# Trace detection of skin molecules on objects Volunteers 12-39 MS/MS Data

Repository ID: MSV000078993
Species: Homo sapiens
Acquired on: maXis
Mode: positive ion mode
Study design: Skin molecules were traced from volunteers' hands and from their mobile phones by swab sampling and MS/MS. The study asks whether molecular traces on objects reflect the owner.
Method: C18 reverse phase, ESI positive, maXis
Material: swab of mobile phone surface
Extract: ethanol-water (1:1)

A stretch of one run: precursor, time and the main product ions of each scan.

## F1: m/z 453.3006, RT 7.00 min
        MZ         RA
  133.0845        100
  451.3481         78
  451.3108         72
   81.0332         70
  124.1197         63
  345.2269         60
  370.3105         60
  371.3035         60
  324.9890         59
  126.0591         57
  385.1835         57
  283.1154         56
   89.0617         55
  223.1454         53
  450.3018         52
  283.1671         51
  113.1307         49
  139.0389         49
  201.1258         49
  440.1535         49
  162.1263         47
  150.0247         46
  102.0675         45
  205.1362         45
  139.0975         40
  255.1819         40
  451.2620         40
  337.1898         39

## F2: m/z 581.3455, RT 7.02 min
        MZ         RA
  501.3756        100
  502.3798         42
  515.2618         15
  578.3052          8
  534.5110          6
  579.3730          6
  503.3871          6
  193.1190          6
   90.0650          5
  578.6113          5
  342.8483          5
  501.1194          5
  523.7203          5
  577.8633          5
  579.0897          5
   81.0279          5
  244.1635          5
  419.2518          4
  480.3885          4
  135.0560          4
  400.4202          4
  501.2975          4
  562.3156          4
  326.1520          4
   99.0802          4
  533.3071          4
  101.0595          4
  157.1219          4

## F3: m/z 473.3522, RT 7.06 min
        MZ         RA
  471.2368        100
  391.3411         35
  253.1816         17
  409.2736         17
  133.0849         16
  470.2628         16
  276.1525         16
   87.0502         16
  171.1177         15
  364.2070         15
  471.3202         15
  145.1187         14
  438.4451         14
  199.1231         14
  411.1839         14
  470.9298         14
  341.3072         13
  458.2043         13
  170.9955         13
  428.2369         13
  219.1033         12
  226.9462         12
  311.2496         12
  312.0114         12
  343.0360         12
  351.2949         12
  427.2498         12
  153.0875         12

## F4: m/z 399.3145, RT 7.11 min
        MZ         RA
  397.2429        100
  307.7545         98
  397.2014         98
  125.0565         91
   90.0064         89
  296.3395         81
  369.2603         81
  307.1792         79
  127.0727         77
  368.1797         74
  287.1081         65
  381.2558         61
  274.0744         60
  189.0177         58
  265.0989         58
  333.1816         56
  339.2162         49
  316.1806         47
  263.2598         44
  190.0225         42

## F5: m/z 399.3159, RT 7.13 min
        MZ         RA
   80.9492        100
  166.0904         97
  247.1335         92
  397.2043         92
  279.1880         78
  142.0164         75
  315.1677         71
  311.2918         68
  296.3002         67
  397.2583         63
  355.1221         62
  133.0919         60
  257.0982         57
  396.9539         54
  179.1385         52
  187.0300         46
  395.0504         44
  301.1000         43
  356.7841         43
  357.2275         43
  397.0173         43
  238.1998         40

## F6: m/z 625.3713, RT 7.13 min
        MZ         RA
  545.4025        100
  546.4022         38
  255.2286         14
  547.4085         13
  559.2767         11
  394.2524         10
  266.1817          9
  313.3126          9
  347.2182          9
  622.6917          9
  195.1333          8
  295.1702          8
  499.2071          8
  623.3469          8
  187.9995          8
  548.3212          8
  149.0595          8
  225.1464          7
  360.7466          7
  342.3036          7
  511.2532          7
  545.4645          7
  622.0467          7
  178.1126          7
  294.2007          7
  326.2131          7
  143.0992          7
  177.0870          7

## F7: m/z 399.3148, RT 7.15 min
        MZ         RA
  220.9350        100
  296.2862         90
  397.2588         78
  389.2534         76
  307.7406         75
  397.1906         75
  187.1496         73
  194.0126         71
  217.0710         71
  123.1248         68
  172.0319         67
  292.2935         65
  315.1666         56
  107.0717         51
  315.1418         51
  332.8260         51
  242.0949         44
  394.7933         40

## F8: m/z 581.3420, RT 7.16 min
        MZ         RA
  501.3730        100
  502.3759         55
  503.3763         19
  579.4023         17
  515.2602         16
  560.0117         15
  188.1003         15
  145.1067         15
   81.0709         14
  221.1360         14
  502.4288         14
  539.4064         14
  304.2342         14
  396.2210         14
  567.6518         13
  546.3220         12
  225.1493         11
  512.2471         11
  225.7972         11
  400.2410         11
  177.1160         11
  393.7351         10
  559.0192         10
  579.3356         10
  181.1000         10
  397.2667         10
  515.3680         10
  444.1891         10

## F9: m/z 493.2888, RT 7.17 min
        MZ         RA
  413.3228        100
  414.3307         30
  369.1953         26
  491.3041         19
  436.1619         15
  481.3000         14
  445.7747         14
  241.1737         13
  244.9249         13
  491.3432         13
  288.9136         12
  288.9643         12
  416.9581         12
  480.3669         12
  165.0616         12
  308.2955         11
  441.2893         11
  415.3192         10
  490.3556         10
  361.1846         10
  294.9240          9
  404.2012          9
  398.2978          9
  455.3650          9
  177.1689          9
  269.2432          9
  329.9372          9
  427.3401          9

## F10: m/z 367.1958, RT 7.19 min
        MZ         RA
  365.1403        100
  167.9999         78
  145.1019         69
  343.2348         62
  358.6833         59
  237.1787         57
  167.0039         51
  319.1294         47
  321.1575         47
  230.9812         46
  295.2553         43
  365.2056         35

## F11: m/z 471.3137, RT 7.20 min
        MZ         RA
  391.3382        100
  219.1476         94
  438.2581         87
  469.2982         86
  142.9431         84
  157.0821         81
  201.1657         81
  125.0944         79
  347.2072         79
  468.2538         79
  460.2672         77
  143.1087         74
  405.2699         73
  438.3122         73
  203.1761         71
  109.1145         69
  215.1302         68
  317.7422         66
  355.1671         66
  369.3142         66
  392.3435         66
  178.1233         65
  189.1629         65
  133.0896         63
  177.1611         61
  333.1965         61
  419.2927         60
  457.3282         60

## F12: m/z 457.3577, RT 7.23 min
        MZ         RA
  457.3518        100
  146.1122         44
  338.1879         42
   89.0562         41
  164.1101         37
  269.0052         37
  203.1022         36
  109.0646         35
  413.3239         35
  145.0948         34
  115.1406         32
  161.0926         32
  192.9422         32
  233.1960         32
  418.8243         30
  105.0749         29
  168.8233         29
  333.1963         29
  445.3132         29
  192.1116         28
  215.1767         28
  362.2286         28
  381.2793         28
  296.1993         27
  328.2707         27
  454.3135         26
  302.8519         25
  421.3064         24

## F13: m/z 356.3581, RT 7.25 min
        MZ         RA
  338.3405        100
  339.3405         26
  354.3143         18
   95.0832         18
   97.0988         14
  121.1031         14
  340.3487         14
  135.0813         12
  149.1398         12
  109.1040         10
  303.3017         10
  126.1060         10
  150.1393          9
  167.1390          9
   93.0369          9
  308.8997          9
  155.9375          9
  296.3052          9
  347.1956          9
  191.1865          9
  265.2445          9
   95.1142          8
  123.1292          8
  177.1592          8
  221.2306          8
  171.1488          8
  304.3589          8
  322.3145          8

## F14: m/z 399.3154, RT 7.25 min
        MZ         RA
  397.2308        100
  252.1604         93
  350.2220         87
  125.1031         81
  105.0707         69
  262.9243         66
  397.2995         66
  285.1167         64
  361.2450         60
  149.0217         57
  166.0902         57
  240.1093         55
  350.7321         55
  317.2209         53
  387.2236         53
  397.1927         53
  212.1593         52
  268.0925         51
  314.1320         51
  299.1532         49
  374.9759         49
  375.8737         48
  128.9491         47
  239.0997         47
  355.2603         47
  186.1334         44
  273.1664         42
  105.8836         39

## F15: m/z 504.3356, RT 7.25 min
        MZ         RA
  501.3680        100
  502.3802         61
  205.1420         51
  331.1569         50
  406.7479         50
  210.1192         48
  210.0904         46
  210.1855         46
  385.1368         45
  498.5847         45
  117.0948         43
  467.2513         42
  188.9493         41
  193.1161         40
  295.1937         40
  465.3361         40
  481.3042         40
  177.1106         39
  233.1745         39
  501.8453         39
  254.9025         38
  480.7721         38
  191.0710         37
  270.9949         37
  459.2859         37
  494.8485         37
  220.9408         36
  439.1821         36

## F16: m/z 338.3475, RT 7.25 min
        MZ         RA
  338.3435        100
  100.0763         27
  296.2949         26
  151.1082         26
  150.1320         25
  109.0978         23
   93.0695         22
  139.1140         22
  291.1080         22
   97.1007         21
  237.2491         19
  222.2344         19
  304.2896         19
  151.1449         18
  282.2797         18
  142.1396         18
  155.1438         18
  181.0839         18
  137.1228         17
  175.1155         17
  185.1716         17
  336.2886         16
  321.3193         16
  226.2067         15
  161.1732         14
  333.2033         14
  293.8253         12
  322.3095         11

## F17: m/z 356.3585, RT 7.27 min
        MZ         RA
  338.3414        100
  339.3442         20
  321.3165         10
  149.1329          7
  212.1998          7
  322.3185          7
  128.1070          7
  303.3090          6
  123.1181          6
   95.0833          6
  151.1511          6
  265.1991          5
  163.1519          5
  100.0752          5
   83.0542          5
  125.1327          5
  121.1015          4
  338.2899          4
  165.1561          4
  254.2552          4
  279.2939          4
  332.3036          4
  125.0875          4
  193.2045          4
  237.2153          4
  292.6877          4
  110.0987          4
  153.1735          4

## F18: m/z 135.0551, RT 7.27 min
        MZ         RA
  135.0532        100
  108.0761         23
   94.9164         19

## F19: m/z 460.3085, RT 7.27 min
        MZ         RA
  458.3471        100
  457.3328         76
  133.0848         48
  177.1079         46
  294.2002         45
  257.1521         40
  327.2263         40
  457.2847         40
  457.3009         39
  458.3018         38
  383.3036         37
  241.0376         36
  351.1976         36
  416.2719         36
  308.2150         34
  331.1880         33
  287.1989         32
  337.8585         31
  226.1020         29
  304.8934         29
  305.1087         29
  187.1440         28
  229.0479         28
  457.4847         27
  449.2872         26
  285.2509         25
  290.0130         25
  136.9063         24

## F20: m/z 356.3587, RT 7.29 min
        MZ         RA
  338.3413        100
  339.3461         36
  321.3142          9
  128.1046          8
  303.3039          6
  322.3162          5
  340.3433          5
  354.3298          4
  100.0756          4
  107.0841          4
  156.1412          4
  237.2215          4
  170.1574          4
  331.2931          3
  304.3019          3
  212.2014          3
  114.0853          3
  163.1469          3
  181.1626          3
  281.1415          3
   98.0633          3
  354.2699          3
  124.1109          2
  153.1317          2
  167.1890          2
   97.1033          2
  240.2349          2
  315.2406          2

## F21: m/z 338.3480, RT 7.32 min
        MZ         RA
  135.1092        100
  109.0994         97
  101.0556         93
   95.0833         90
   93.0708         87
  125.1367         85
  303.3125         82
  158.9920         77
  128.1083         75
  322.3126         75
  321.3310         73
  123.1249         72
  336.2635         72
  163.1563         67
  198.2262         67
  295.3308         67
  177.1664         65
  226.2160         65
  324.8569         65
  194.0792         63
  304.3073         63
  321.3088         53
  265.2546         50
  149.1348         47
  311.1902         47
  268.2752         45
  297.1894         42
  247.2430         40

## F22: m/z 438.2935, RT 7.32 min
        MZ         RA
  354.3131        100
  331.3369         94
  412.3221         89
  329.1902         87
  251.0788         84
   89.0619         83
  352.2163         78
  306.2357         71
  395.2323         71
  133.0965         70
  436.3223         70
  154.0808         68
  136.9903         65
  353.2696         63
  188.1004         62
  374.2682         62
  436.3534         60
  313.2035         57
  301.1725         56
  408.2819         54
  361.3210         52
  383.2624         52
  252.1608         51
  436.6816         51
  427.3035         49
  367.2076         48
  408.3944         48
  410.2894         46

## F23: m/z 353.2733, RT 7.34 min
        MZ         RA
  338.3389        100
  321.3029         33
  139.1071         26
  191.2114         24
  251.1953         22
  167.1428         21
  181.1509         21
  265.7956         21
  111.0800         20
  121.0966         20
  191.1811         20
   97.0942         19
  240.2297         18
  333.7483         18
  142.1254         18
  128.0992         17
  149.1250         17
  184.1124         17
  210.1598         17
   88.0681         16
  147.1138         16
  321.3430         16
  135.1159         16
  212.1972         16
  315.2444         16
  351.3359         16
  133.1010         15
  127.1108         15

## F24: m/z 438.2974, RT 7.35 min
        MZ         RA
  436.2592        100
  410.2892         96
  154.9335         84
  286.2799         81
  233.1443         68
  427.8008         68
  213.2354         66
  278.1090         64
  361.3246         64
  265.9772         62
  369.1879         61
  435.7652         61
   89.0562         60
  329.6899         58
  351.1645         57
  369.0656         56
  155.0152         53
  367.1694         53
  418.3361         53
  265.2577         52
  301.2069         52
  426.2270         51
  378.2024         49
  406.3272         49
  303.1461         43
  360.3312         43
  394.2918         43
  303.2189         42

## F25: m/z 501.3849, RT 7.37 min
        MZ         RA
  499.3218        100
  217.2059         59
  476.9649         53
  395.7127         51
  356.2847         50
   87.0837         46
  312.2961         46
   86.0697         44
  149.0887         42
  284.2211         42
  117.0885         41
  144.0785         41
  283.1761         41
  210.0877         40
  226.9497         40
  467.2904         40
  437.2302         38
  486.3350         37
  171.0995         36
  345.2237         36
  437.2973         36
  479.9489         35
  197.1357         34
  223.0982         34
  481.3309         32
  299.2051         31
  365.8484         31
  233.1201         31

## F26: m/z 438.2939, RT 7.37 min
        MZ         RA
  113.1012        100
  401.2125         90
  359.7351         83
  157.0995         78
  361.3361         76
  288.1538         75
  179.0214         72
  377.1667         72
  186.1445         71
  399.3585         71
  142.9374         69
  144.0809         64
  379.2551         64
  210.2059         63
  161.1229         61
  359.1921         56
  436.1913         56
  109.0958         51
  199.0866         51
   90.9750         50
  209.1261         50
  421.3432         49
  313.2210         44
  395.2876         43
  422.3725         43
  436.7563         43
  362.3423         42
  167.0297         40

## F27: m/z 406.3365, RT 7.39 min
        MZ         RA
  406.3306        100
   87.0466         19
  360.3121         18
  369.2226         18
  384.1663         17
  113.0950         17
   95.0581         16
  295.1362         15
  363.2440         15
  272.1063         14
  361.3310         14
  372.2530         14
   85.0965         13
  362.3198         13
  369.3411         12
  317.1967         11
  245.0747         11
  363.3198         10
  362.1646          9
  368.1840          8
  404.3337          8
  341.1495          8
  210.1830          7
  347.2036          7
  359.1962          7
  188.2014          2

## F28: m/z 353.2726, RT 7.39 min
        MZ         RA
  338.3405        100
  353.2681         96
  139.1119         75
  331.2987         66
  303.2993         54
  321.3127         45
   77.0033         43
  121.1036         37
  109.1063         35
   99.0644         34
  103.0565         33
  338.9859         33
  268.2656         32
  310.2999         31
  351.2445         31
  207.1725         30
  295.2739         30
  182.9595         27
  113.0813         27
  226.9464         26
  231.2023         24
  218.9211         24
  111.1283         23
  261.2635         23
  151.1452         22
  306.1210         20
  338.3918         20
  167.1353         20

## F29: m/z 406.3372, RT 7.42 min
        MZ         RA
  360.3195        100
  361.3370         32
  389.2225         25
  342.8338         24
  358.2846         20
  355.9622         18
  340.2135         16
  276.9365         15
  404.3097         13
  373.7107          9
  378.9959          8
  366.1377          7
  361.8846          7
  381.9944          6

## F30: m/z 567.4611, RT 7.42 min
        MZ         RA
  133.0834        100
  177.1136         89
   89.0617         77
  285.2748         74
  336.2673         70
  565.3228         59
  329.3062         52
  158.9595         50
  185.0771         46
   85.1039         42
  564.3455         41
  244.1540         39
  553.3498         39
  265.1705         39
  117.0863         38
  533.2799         36
  221.1413         36
  484.3288         36
  239.1492         35
  502.3803         35
  209.1176         33
  317.1966         33
  155.1911         33
  197.2211         33
  242.2715         33
  330.3242         32
  391.7414         32
  490.2946         32

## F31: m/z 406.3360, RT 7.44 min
        MZ         RA
  360.3199        100
  367.1872         50
  313.3090         43
  291.1626         36
  363.2134         35
  319.2646         34
  323.2209         33
  259.0565         32
  309.2812         32
  323.1888         32
  195.1278         30
  242.9405         28
  363.3271         25
  252.7990         23
  265.2416         23
  361.3256         21
  399.4857         21
  373.7182         20
  399.7083         15
  400.6631         14
  365.2135         12
  404.3135         11

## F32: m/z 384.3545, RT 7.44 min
        MZ         RA
  338.3421        100
  339.3400         23
  339.3456         23
  135.1158         15
  109.1079         15
  141.1575         14
  316.1879         14
  332.3113         14
  128.1128         13
  346.2443         13
  321.3181         13
   85.1002         12
  272.0649         12
  139.1142         12
  125.1294         12
  303.2991         12
   95.0891         11
  173.1136         11
  272.9465         11
  156.1413         11
  198.1898         11
  121.0997         11
  123.1205         11
  315.2233         11
  181.1536         10
  276.2782         10
  321.3680         10
  367.3638         10

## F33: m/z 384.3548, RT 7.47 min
        MZ         RA
  338.3406        100
  339.3434         54
  301.1688         26
  135.0582         25
  322.3168         25
  363.1715         24
  135.1137         24
  226.2038         23
  107.0882         23
  304.3140         23
  211.0428         22
  239.2320         22
   95.0793         21
  124.1176         21
  156.1362         21
  170.1513         21
  382.2894         21
  111.0779         21
  203.9504         21
  228.9698         20
  241.2231         20
  272.0764         20
  245.0806         18
  296.3259         18
  321.3091         18
  181.1937         17
  303.2880         17
  303.3123         17

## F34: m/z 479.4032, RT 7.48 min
        MZ         RA
  133.0861        100
  407.2735         56
  127.1489         52
  177.1239         47
  100.1181         42
  361.2337         41
   85.1019         38
   89.0614         38
  442.3510         36
   87.0428         35
  283.1863         34
  339.2491         34
  134.0916         34
  276.9361         33
  462.4151         32
  236.0988         31
  329.3090         31
  161.1228         30
  285.2880         30
  413.3190         30
  177.1053         30
  286.2932         30
  384.1948         30
  413.3651         28
  460.4245         28
  476.3046         28
  477.3163         27
  125.1365         26

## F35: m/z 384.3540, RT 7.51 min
        MZ         RA
  338.3449        100
  111.1157         27
  339.3475         25
  279.2976         20
  198.1842         19
  125.1344         19
  338.3005         19
  350.1628         18
  156.1363         18
  321.3097         18
  100.0778         17
  127.1490         17
  149.1401         16
  266.2336         16
  265.2513         16
  170.1560         15
  261.2601         15
  254.2492         15
   95.0833         14
  117.0992         14
  199.1456         14
  149.1359         13
  217.1972         13
  382.3441         12
  149.0935         11
  361.2189         11
  157.0970         11
  322.3295         11

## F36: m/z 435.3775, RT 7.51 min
        MZ         RA
  133.0874        100
  283.7754         74
  239.1590         57
   89.0619         56
   99.0446         51
  156.9923         50
  324.1511         49
  195.1472         48
  100.1221         46
  127.1426         46
  198.2234         46
  264.1965         46
  314.1332         46
  219.1358         45
  395.2283         45
  107.0286         44
  241.0627         44
  285.2815         44
   99.0881         42
  195.1278         40
  171.1230         39
  433.1936         39
  253.8846         37
  388.3166         37
  369.2873         35
  419.3495         35
  167.1069         33
  286.3271         32

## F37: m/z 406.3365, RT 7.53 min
        MZ         RA
  360.3226        100
  391.3454         70
  404.3040         69
  195.1194         47
  233.0958         46
  135.0791         45
  209.0916         43
  133.0873         40
  262.2188         40
  343.2572         40
  359.1808         39
  173.1423         38
  383.1767         37
  299.1913         36
  242.9188         28
  361.3398         28
  172.1390         27
  367.1923         27
  357.1411         25
  358.3108         25
  309.2602         23
  359.2072         23
  382.2041         23
  392.3318         21
  342.2742         18

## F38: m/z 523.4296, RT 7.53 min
        MZ         RA
  327.2069        100
  498.4964         57
  232.1071         54
  197.2251         52
  523.4269         52
  222.1961         51
  460.7749         51
  151.1084         45
  193.0886         45
  122.1031         44
  133.0877         44
  158.0930         43
  521.7835         40
  165.1358         39
  509.6537         38
  521.1659         38
  211.0573         37
  302.2232         37
  383.2966         37
  441.3565         37
  521.3565         37
   89.0562         36
  222.9259         36
  402.3645         36
  457.3365         36
  485.1779         36
  117.0992         35
  406.3237         35

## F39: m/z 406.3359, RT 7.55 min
        MZ         RA
  406.3316        100
  391.3442         37
  360.3211         35
  361.3263         33
  171.1404         25
  326.1736         23
  149.0207         20
  222.9408         20
  404.3095         20
  228.1823         18
  358.3106         18
  173.1241         18
  242.9312         17
  345.1979         17
  245.1524         16
  224.9108         16
  278.2683         15
  301.2795         15
  230.8999         14
  389.3322         14
  387.2789         13
  368.2296         13
  362.3461         12
  317.1823         11
  402.4484         10
  358.3824         10
  268.2296          7
  349.1403          6

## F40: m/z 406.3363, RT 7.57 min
        MZ         RA
  360.3168        100
  120.9806         75
   89.0600         71
  361.3185         71
  210.1885         66
  174.8578         62
  137.0367         61
  174.1643         60
  115.1107         59
  149.0206         58
  322.7025         56
  403.2823         54
  163.0927         53
  197.2250         48
  172.1467         46
  293.0760         45
  389.7676         44
  391.3396         44
  333.1853         41
  404.3284         41
  404.2933         36
  171.1359         31

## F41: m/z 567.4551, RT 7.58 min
        MZ         RA
  565.3539        100
  133.0859         96
  544.0012         88
  127.1467         67
  445.3467         65
  310.2155         64
  100.1181         63
   89.0562         61
  274.7465         60
  317.1609         60
  331.2353         60
  396.2527         60
  421.2696         55
  502.3752         55
  158.9693         53
  362.1945         53
  564.3625         53
  372.2317         52
  371.2232         51
  558.4786         51
  213.1599         49
  309.2006         49
  145.1235         48
  251.0818         48
  501.3552         48
  502.7900         48
  257.1906         46
  537.5034         46

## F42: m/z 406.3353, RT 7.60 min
        MZ         RA
  361.3255        100
  360.3220         63
  367.1840         59
  121.0439         54
  404.3130         53
  185.1362         48
  350.7243         45
  101.0553         43
  249.1190         42
  163.1102         39
  392.3389         36
  133.0824         35
  345.1861         35
  391.3307         35
  195.1246         34
  151.1594         33
  173.1577         33
  239.2378         33
  362.3416         33
  372.2427         32
   81.0331         31
  348.3189         30
  400.3439         30
  360.3759         30
  376.3323         30
  299.1907         29
  332.2019         29
  331.2059         27

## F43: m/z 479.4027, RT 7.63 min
        MZ         RA
  283.1718        100
  133.0866         81
  127.1555         69
  161.1101         69
  177.1090         68
   89.0545         67
  463.3262         67
  390.2504         64
  445.2878         63
  346.8880         62
  189.1544         56
  285.2744         53
  407.8113         52
  476.2827         52
  134.0846         51
  384.3098         49
  103.0805         48
   95.0482         47
  444.3649         47
  197.1160         44
  321.1324         44
  329.3160         44
  113.1307         43
  181.0972         43
  442.4345         43
  343.1278         42
  408.3456         42
  278.8986         41

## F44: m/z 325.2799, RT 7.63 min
        MZ         RA
  167.1349        100
  113.1307         92
  191.0655         90
  211.0571         82
  285.2846         82
  261.1376         80
  133.9833         78
  139.1069         78
  167.1863         65
  227.0599         53
  303.1909         51
  132.0339         37

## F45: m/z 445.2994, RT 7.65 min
        MZ         RA
  445.2930        100
  240.0787         53
   89.0637         46
  304.1754         44
  111.1157         44
  378.3221         40
  434.3035         40
  287.1621         35
  353.2918         35
  211.1468         35
  359.2335         35
  435.3526         35
  316.2656         34
  443.3682         32
  151.0961         31
  163.1105         31
  285.1001         31
  199.0193         31
  283.2597         30
  314.1966         30
  443.2614         30
  351.3247         29
  375.2535         28
  379.3400         27
  415.2627         26
  158.9618         25
  216.0118         25
  229.0993         25

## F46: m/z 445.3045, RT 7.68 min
        MZ         RA
  408.2936        100
  100.1141         84
  442.3135         77
  412.2814         74
  420.8656         74
  445.3103         74
  423.2351         73
  241.1953         71
  128.9491         69
  351.3619         69
  413.2268         68
  443.2006         65
  428.3727         61
  161.0799         60
  188.0948         58
  426.3336         56
  442.7988         56
  378.3338         55
  120.9106         53
  162.1012         53
  427.3566         53
  379.2705         48
  427.3279         44
  443.2802         42
  377.3056         37
  443.3352         35
  280.8183         29
  330.1866         27

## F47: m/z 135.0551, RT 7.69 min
        MZ         RA
  135.0540        100
  117.8902          9
  101.0974          9
  117.9571          6

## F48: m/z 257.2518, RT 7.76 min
        MZ         RA
  101.0585        100
  233.8794         95
   95.0850         89
   97.0968         84
  136.1232         82
  181.1667         80
  167.1529         68
  238.1841         68
  107.0840         66
  145.1161         66
  115.1170         57
  178.1760         39

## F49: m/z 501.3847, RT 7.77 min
        MZ         RA
  499.2641        100
  499.3579         96
  301.2156         25
  102.0674         24
  297.2026         24
  452.2848         23
  189.1625         23
  261.0444         22
  287.1449         22
  377.9583         22
  158.9599         21
  480.4362         21
   90.9711         21
  382.2657         21
  191.1836         20
  419.3663         19
  498.3092         19
  378.3296         18
  226.9552         18
  499.4195         18
  125.0630         18
  306.0229         17
  110.1012         17
  233.1713         17
  371.2421         17
  405.3531         17
  161.1201         16
  199.0863         16

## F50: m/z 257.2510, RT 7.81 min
        MZ         RA
  257.2497        100
  241.1460         97
  178.1683         84
  187.1687         68
  183.1719         65
   89.0562         63
  201.1881         61
  159.1173         55
  233.0471         50
  139.1141         26
  252.9191         10

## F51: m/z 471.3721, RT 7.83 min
        MZ         RA
  471.3651        100
  437.3028         13
  314.7254          8
  239.0106          7
  371.7522          7
  291.1827          7
  138.9218          7
  177.1583          6
  217.1384          6
  394.7064          6
  438.2868          6
  165.0463          6
  437.8018          6
  425.2297          6
  434.2536          6
  331.2236          5
  469.3069          5
  330.6745          5
  457.3107          5
  390.1917          5
  296.1958          4
  383.2193          4
  446.2956          4
  251.1196          4
  431.3452          4
  414.2582          4
  455.3736          4
  438.7448          4
